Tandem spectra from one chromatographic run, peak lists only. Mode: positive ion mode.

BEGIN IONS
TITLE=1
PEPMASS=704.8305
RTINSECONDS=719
687.1366 100
686.8016 96
687.4711 55
687.8036 18
438.2886 7
496.3289 6
688.1418 5
447.2934 5
409.2698 4
467.3052 4
380.2484 4
389.2509 4
505.3345 4
563.3792 4
679.4604 4
525.3490 4
438.7895 3
621.4158 3
117.0914 3
525.8505 3
554.3730 3
175.1339 3
467.8094 3
351.2252 2
409.7661 2
688.4715 2
233.1760 2
END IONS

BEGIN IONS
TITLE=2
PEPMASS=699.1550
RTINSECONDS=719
438.2880 100
496.3302 99
467.3099 98
409.2664 95
447.2919 72
380.2473 68
525.3506 56
679.4627 54
696.4673 53
505.3358 53
186.1251 48
409.7687 48
389.2516 46
438.7908 46
563.3800 41
467.8084 41
351.2247 39
621.4210 39
554.3679 39
496.8289 39
175.1331 37
525.8503 33
117.0912 33
696.1343 31
696.7980 31
233.1759 29
157.1032 24
313.2005 23
331.2109 21
554.8757 21
612.4125 21
342.2209 20
371.2447 19
583.3936 19
506.3344 18
466.2998 18
END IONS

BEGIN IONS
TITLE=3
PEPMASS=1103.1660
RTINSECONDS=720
1019.2086 100
1018.7065 85
1019.7105 62
1020.2120 26
1020.7104 9
1021.2072 2
END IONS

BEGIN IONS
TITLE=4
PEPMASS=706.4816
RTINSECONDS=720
706.4833 100
686.8013 23
687.1356 22
687.4697 14
687.8036 6
496.3292 2
438.2879 2
688.1391 2
467.3081 2
409.2653 2
679.4609 1
447.2935 1
505.3337 1
525.3497 1
438.7900 1
554.3713 1
467.8110 1
621.4178 1
380.2460 1
389.2504 1
563.3748 1
409.7669 1
351.2249 1
175.1319 1
680.4630 1
525.8506 1
496.8337 1
583.3967 1
371.2401 1
117.0911 1
688.4764 1
554.8730 1
END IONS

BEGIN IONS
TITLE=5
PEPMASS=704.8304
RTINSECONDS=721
686.8019 100
687.1353 97
687.4714 55
687.8048 21
467.3097 15
438.2878 15
409.2662 13
496.3300 13
447.2928 11
679.4622 11
525.3502 10
505.3336 9
621.4215 9
389.2500 8
380.2466 8
563.3772 8
554.3708 7
496.8332 6
438.7895 6
688.1398 6
525.8535 6
467.8102 5
351.2254 5
409.7681 5
554.8735 5
117.0908 5
186.1249 5
583.3912 5
612.4128 4
622.4225 4
175.1325 4
380.7470 4
680.4663 4
371.2425 4
313.1967 3
END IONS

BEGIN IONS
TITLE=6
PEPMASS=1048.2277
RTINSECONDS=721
1048.2278 100
1018.7047 19
1019.2080 19
1019.7089 11
1020.2125 4
737.5013 2
1045.7528 2
795.5414 2
679.4611 2
853.5856 2
621.4200 2
563.3765 1
1045.2480 1
505.3331 1
911.6270 1
447.2939 1
1046.2517 1
1020.7156 1
117.0901 1
186.1241 1
969.6655 1
680.4639 1
175.1324 1
215.1450 1
738.5057 1
854.5875 1
389.2520 1
99.0804 1
796.5536 1
273.1859 1
233.1747 1
686.8025 1
157.1205 1
1027.7201 1
912.6334 1
622.4225 1
END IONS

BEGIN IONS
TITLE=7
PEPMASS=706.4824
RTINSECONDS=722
706.4828 100
686.8010 7
687.1354 7
687.4692 4
687.8055 2
438.2881 2
467.3085 1
496.3289 1
409.2666 1
679.4608 1
447.2935 1
525.3503 1
621.4183 1
505.3330 1
389.2501 1
380.2460 1
563.3768 1
688.1386 1
467.8103 1
496.8312 1
438.7883 1
554.3718 1
409.7679 1
117.0912 1
351.2250 1
583.3926 1
END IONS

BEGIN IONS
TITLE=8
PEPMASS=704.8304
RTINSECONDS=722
686.8009 100
687.1356 97
687.4699 54
438.2884 37
467.3098 32
679.4603 32
409.2673 31
496.3289 29
447.2916 27
525.3500 27
621.4186 25
505.3344 24
563.3751 23
380.2456 23
687.8045 21
467.8091 20
389.2506 20
554.3720 19
496.8323 17
438.7895 17
525.8520 16
351.2247 13
117.0914 12
409.7684 12
186.1240 11
583.3906 11
554.8716 11
680.4630 11
175.1327 10
371.2407 9
233.1752 9
612.4110 8
380.7452 8
313.1980 8
622.4210 8
END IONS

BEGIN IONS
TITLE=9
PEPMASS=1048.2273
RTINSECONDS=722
1048.2281 100
1019.2079 6
1018.7064 6
1019.7083 3
737.5009 2
795.5430 2
679.4581 1
853.5864 1
1045.7501 1
1020.2117 1
621.4178 1
1046.2509 1
911.6258 1
563.3770 1
505.3346 1
1045.2500 1
447.2929 1
969.6700 1
175.1321 1
117.0913 1
186.1239 1
157.1216 1
854.5874 1
389.2532 1
796.5457 1
738.5043 1
912.6310 1
680.4631 1
END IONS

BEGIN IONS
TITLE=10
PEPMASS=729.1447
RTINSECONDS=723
706.4821 100
706.1482 87
706.8164 73
707.1512 37
686.7998 20
687.1349 19
707.4861 13
687.4702 13
687.8042 7
707.8209 5
END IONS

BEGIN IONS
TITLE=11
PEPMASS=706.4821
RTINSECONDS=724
706.4829 100
686.8015 2
687.1353 2
687.4705 1
467.3092 1
438.2870 1
409.2667 1
679.4604 1
496.3297 1
447.2924 1
525.3503 1
505.3342 1
621.4190 1
380.2455 1
389.2504 1
563.3770 1
554.3694 1
687.8034 1
496.8304 1
467.8094 1
438.7914 1
END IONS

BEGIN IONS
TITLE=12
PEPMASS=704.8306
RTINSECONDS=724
686.8021 100
687.1349 98
467.3085 92
438.2872 86
679.4595 80
496.3286 77
409.2668 74
447.2918 69
525.3495 67
621.4180 65
563.3770 60
505.3340 58
380.2467 55
389.2505 54
687.4690 52
467.8101 51
554.3709 48
438.7902 47
496.8318 45
409.7678 39
525.8521 39
583.3921 36
680.4631 34
117.0911 34
186.1237 32
351.2244 29
175.1329 26
554.8730 26
380.7475 25
313.1990 24
371.2420 22
687.8041 20
331.2092 19
END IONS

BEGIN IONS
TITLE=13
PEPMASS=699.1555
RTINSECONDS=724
438.2871 100
409.2662 99
467.3085 99
496.3297 85
380.2456 69
447.2928 60
525.3502 58
389.2509 50
505.3351 44
467.8098 43
438.7890 42
496.8313 42
554.3699 38
351.2249 35
409.7685 33
679.4606 33
563.3766 31
621.4187 29
525.8517 29
117.0913 29
583.3918 29
380.7471 26
371.2394 25
186.1237 24
313.1988 23
554.8727 22
175.1336 21
342.2204 19
233.1743 18
331.2095 17
157.1032 16
583.8956 15
612.4141 15
468.3101 15
429.2815 15
448.2961 15
END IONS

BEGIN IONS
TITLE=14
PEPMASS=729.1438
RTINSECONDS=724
706.4821 100
706.1480 80
706.8170 68
707.1516 30
707.4860 12
686.8004 8
687.1339 7
687.4683 5
707.8202 4
687.8059 2
END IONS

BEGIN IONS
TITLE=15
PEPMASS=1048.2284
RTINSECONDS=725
1048.2290 100
795.5454 2
737.5018 1
679.4610 1
853.5876 1
1045.7506 1
621.4182 1
1046.2522 1
1019.2081 1
1045.2500 1
911.6273 1
563.3784 1
1018.7051 1
969.6694 1
505.3358 1
117.0915 1
157.1213 1
447.2933 1
796.5480 1
186.1235 1
175.1325 1
99.0812 1
680.4632 1
854.5897 1
738.5052 1
END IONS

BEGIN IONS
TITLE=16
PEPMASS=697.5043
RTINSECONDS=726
467.3092 100
438.2880 95
409.2674 88
496.3306 81
380.2462 62
447.2937 54
525.3510 54
467.8111 44
438.7908 41
389.2510 40
554.3722 38
496.8323 36
351.2254 35
525.8528 35
409.7704 34
505.3343 33
117.0912 28
186.1247 24
371.2419 23
679.4606 23
380.7475 22
563.3773 22
313.1982 22
583.3926 22
175.1329 22
621.4185 20
342.2197 19
612.4138 18
554.8757 17
429.2823 16
331.2099 16
157.1039 15
583.8962 14
497.3317 13
448.2962 13
439.2916 13
END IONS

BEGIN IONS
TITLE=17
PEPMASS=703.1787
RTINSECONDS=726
438.2885 100
467.3094 97
496.3297 86
409.2671 84
679.4611 80
447.2931 75
525.3510 67
621.4186 65
467.8109 60
380.2467 59
505.3357 59
389.2513 54
496.8321 51
438.7899 50
563.3774 49
554.3723 49
525.8533 43
409.7687 40
554.8737 36
117.0914 36
583.3922 35
351.2248 31
680.4647 31
186.1241 31
175.1328 29
380.7475 28
313.1995 25
371.2406 25
497.3329 23
157.1033 23
583.8937 23
612.4136 22
448.2961 22
622.4232 21
342.2196 20
439.2926 20
END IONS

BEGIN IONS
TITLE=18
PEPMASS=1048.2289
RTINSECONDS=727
1048.2294 100
1045.7518 1
795.5438 1
737.5020 1
679.4615 1
853.5849 1
1046.2529 1
621.4210 1
1045.2474 1
911.6276 1
563.3780 1
969.6696 1
505.3359 1
117.0912 1
854.5898 1
796.5481 1
175.1334 1
447.2927 1
99.0811 1
157.1214 1
END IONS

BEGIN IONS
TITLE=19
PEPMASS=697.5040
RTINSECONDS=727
438.2879 100
409.2675 95
467.3092 92
496.3293 79
380.2458 66
525.3506 54
447.2931 53
438.7903 46
467.8118 45
389.2511 43
554.3718 40
496.8311 38
409.7694 38
505.3361 35
525.8524 33
351.2250 32
117.0910 29
186.1237 26
371.2400 25
380.7485 24
313.1977 24
583.3945 23
554.8728 23
679.4604 22
563.3775 21
621.4169 21
175.1324 19
157.1036 17
233.1752 16
342.2199 16
583.8936 15
322.2029 15
429.2818 15
331.2098 14
612.4136 14
439.2908 13
END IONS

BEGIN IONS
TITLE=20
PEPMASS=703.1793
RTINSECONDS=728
438.2878 100
467.3094 95
496.3294 90
409.2670 84
679.4607 79
447.2929 72
525.3495 68
621.4178 62
380.2463 61
505.3351 61
467.8103 57
563.3768 54
438.7899 53
389.2513 53
496.8307 49
525.8529 47
554.3710 47
409.7686 43
117.0908 37
351.2242 33
554.8737 31
186.1239 30
175.1337 30
583.3940 30
680.4639 30
380.7475 29
371.2415 26
439.2922 25
313.1987 23
468.3108 23
583.8949 23
497.3327 22
157.1035 21
612.4148 21
622.4232 21
448.2974 20
END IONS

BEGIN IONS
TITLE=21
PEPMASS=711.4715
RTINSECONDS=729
707.8202 100
708.1529 42
707.4855 27
711.4722 24
708.4893 16
707.1514 11
706.8250 6
679.4637 5
687.1342 4
686.7979 4
621.4213 4
687.4697 3
505.3364 3
563.3770 3
706.4825 3
708.8189 3
447.2933 2
END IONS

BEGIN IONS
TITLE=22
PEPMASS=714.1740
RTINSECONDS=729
711.8078 100
711.4712 85
712.1430 85
712.4718 32
563.3770 12
621.4141 12
679.4607 11
117.0909 8
447.2938 8
505.3341 7
680.4597 7
389.2548 6
331.2103 5
175.1330 5
438.2849 5
438.7898 4
467.3031 4
313.1980 4
186.1218 4
554.3741 4
622.4238 3
657.3435 3
380.2483 3
209.0300 3
409.7661 3
108.0837 3
157.1231 3
371.2386 3
496.3369 3
END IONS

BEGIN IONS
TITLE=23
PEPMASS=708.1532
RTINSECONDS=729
706.4827 100
706.1479 85
END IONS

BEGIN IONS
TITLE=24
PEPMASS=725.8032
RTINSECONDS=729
706.4827 100
706.1478 93
706.8164 56
707.1515 27
707.4849 9
707.8231 2
END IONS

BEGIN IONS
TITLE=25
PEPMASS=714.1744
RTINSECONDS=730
711.8088 100
712.1404 73
711.4727 65
712.4755 32
621.4185 13
679.4608 11
447.2928 9
505.3336 9
563.3763 9
117.0906 7
186.1226 6
389.2498 6
409.2661 5
380.2427 5
438.2839 5
525.3445 4
175.1322 4
622.4195 4
554.8791 4
367.1507 3
371.2401 3
583.3932 3
157.1025 3
467.3108 3
496.3264 3
207.0177 3
429.2782 3
597.3072 2
712.4106 2
307.1107 2
448.2950 2
END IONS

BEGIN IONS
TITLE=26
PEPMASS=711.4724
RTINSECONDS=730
707.8192 100
708.1539 37
707.4849 28
711.4721 22
708.4892 11
707.1524 9
706.8163 7
621.4141 5
679.4593 4
563.3781 3
708.8196 3
447.2924 3
175.1311 3
505.3389 3
687.4721 3
686.7979 3
706.4767 2
117.0905 2
687.1399 2
706.1510 2
END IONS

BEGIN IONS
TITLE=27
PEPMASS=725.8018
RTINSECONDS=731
706.4821 100
706.1484 93
706.8173 56
707.1506 26
707.4849 9
END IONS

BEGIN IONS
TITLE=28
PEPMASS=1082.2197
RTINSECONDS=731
1048.2268 100
1047.7262 90
1048.7283 63
1049.2295 35
1049.7313 13
1050.2289 4
101.0707 2
END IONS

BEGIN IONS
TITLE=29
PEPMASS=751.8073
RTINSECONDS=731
706.4819 100
706.1477 79
706.8164 68
707.1509 28
707.4841 14
707.8204 5
END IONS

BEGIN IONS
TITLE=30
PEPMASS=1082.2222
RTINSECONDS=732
1048.2271 100
1047.7258 85
1048.7283 69
1049.2325 32
1049.7306 13
1050.2321 4
101.0719 3
END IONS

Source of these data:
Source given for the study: food fermentation metagenome
MS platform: maXis
Preparation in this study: Standard ethanol extraction; C18 reversed-phase UHPLC, Bruker maXis Impact QTOF, positive polarity LC-MS/MS.
Extract: ethanol
Method: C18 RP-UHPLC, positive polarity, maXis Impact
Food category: Yeast
Material: Belgian Abbey Yeast
Title: GFOP - Food - Plate18 fermentedLQ
Accession: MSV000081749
